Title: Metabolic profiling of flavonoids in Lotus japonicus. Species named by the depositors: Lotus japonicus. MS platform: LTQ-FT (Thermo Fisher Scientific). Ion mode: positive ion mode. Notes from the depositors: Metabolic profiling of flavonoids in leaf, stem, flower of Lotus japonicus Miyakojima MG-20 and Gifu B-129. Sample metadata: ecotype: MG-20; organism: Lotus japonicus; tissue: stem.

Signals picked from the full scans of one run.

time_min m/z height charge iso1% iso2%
10.16 437.9729 1.8e4 - - -
10.16 807.0617 1.5e4 - - -
10.16 441.9788 1.3e4 - - -
10.16 409.0281 9.2e3 - - -
10.16 405.0609 6.6e3 - - -
10.21 379.0387 1.6e4 - - -
10.21 307.5180 1.4e4 - - -
10.21 210.0609 1.4e4 - - -
10.21 845.0089 1.4e4 - - -
10.21 234.0609 8.0e3 - - -
10.21 307.5153 7.7e3 - - -
10.21 405.2032 5.2e3 - - -
10.21 609.2583 3.7e3 - - -
10.26 294.2639 1.6e4 - - -
10.26 519.0219 1.6e4 - - -
10.26 381.0796 1.4e4 - - -
10.26 829.0324 1.2e4 - - -
10.26 765.1250 1.0e4 - - -
10.26 308.0006 6.4e3 - - -
10.31 304.6409 1.8e4 2 30 -
10.31 408.0315 8.3e3 - - -
10.36 383.0660 8.0e3 - - -
10.36 405.4589 7.1e3 - - -
10.36 207.1590 6.0e3 - - -
10.36 405.2110 5.1e3 - - -
10.41 423.0084 1.8e4 - - -
10.41 405.4542 5.3e3 - - -
10.41 203.0948 3.8e3 - - -
10.46 562.8505 4.9e3 - - -
10.53 1118.6801 8.7e3 - - -
10.53 818.9835 6.5e3 - - -
10.53 851.0276 4.9e3 - - -
10.59 601.1109 5.8e3 - - -
10.59 234.0604 4.9e3 - - -
10.59 811.3950 4.6e3 - - -
10.59 374.9015 3.4e3 - - -
10.66 381.1327 2.1e4 - - -
10.66 540.6126 1.9e4 3 67 -
10.66 814.9881 1.2e4 1 41 101
10.66 551.8429 4.5e3 - - -
10.73 551.8547 1.2e4 - - -
10.73 308.0010 3.9e3 - - -
10.79 235.1804 2.0e4 - - -
10.79 438.9806 1.5e4 - - -
10.79 429.0253 8.2e3 - - -
10.79 391.2845 7.2e3 - - -
10.79 1087.6816 5.2e3 - - -
10.86 612.8194 1.2e4 - - -
10.86 479.0796 4.8e3 - - -
10.94 256.0427 1.0e4 - - -
10.94 230.9902 1.0e4 - - -
10.94 280.9189 4.4e3 - - -
10.99 215.0162 2.5e4 - - -
10.99 380.0323 2.2e4 - - -
10.99 407.0435 1.6e4 - - -
10.99 807.0619 8.4e3 - - -
10.99 823.2899 7.5e3 - - -
10.99 305.1430 5.0e3 - - -
11.05 378.0305 1.2e4 - - -
11.09 659.0032 5.7e3 - - -
11.16 322.1069 1.0e4 - - -
11.36 271.1879 2.7e4 - - -
11.36 287.1617 1.2e4 - - -
11.36 559.3534 3.3e3 - - -
11.43 553.2621 7.4e3 - - -
11.43 1148.7605 5.7e3 - - -
11.43 231.1340 5.6e3 - - -
11.57 374.8951 5.9e3 - - -
11.64 250.2092 7.0e3 - - -
11.70 559.3622 6.1e3 - - -
11.70 224.1856 5.8e3 - - -
11.70 272.1913 5.1e3 - - -
11.84 374.5649 8.9e3 - - -
11.84 223.5155 5.2e3 - - -
11.84 381.0356 3.9e3 - - -
11.90 271.1880 2.3e4 - - -
11.90 391.2843 8.8e3 - - -
11.90 1126.6430 4.4e3 - - -
11.90 280.9210 3.1e3 - - -
11.97 294.2637 1.3e4 - - -
11.97 250.2091 7.1e3 - - -
12.04 811.3952 5.1e3 - - -
12.10 569.8272 1.5e4 - - -
12.10 563.3441 5.9e3 - - -
12.10 267.2361 4.4e3 - - -
12.18 207.1589 7.9e3 - - -
12.18 1124.6073 7.9e3 - - -
12.24 627.1749 9.9e3 - - -
12.24 569.8185 6.6e3 - - -
12.24 379.8824 3.6e3 - - -
12.31 1139.6087 1.6e4 - - -
12.31 1101.6274 4.2e3 - - -
12.37 322.1066 9.0e3 - - -
12.37 203.0931 3.8e3 - - -
12.44 562.8360 7.6e3 - - -
12.44 305.1410 5.4e3 - - -
12.50 1123.5414 3.0e3 - - -
12.59 839.3836 1.7e4 1 57 -
12.59 235.1805 1.7e4 - - -
12.59 380.3008 1.2e4 - - -
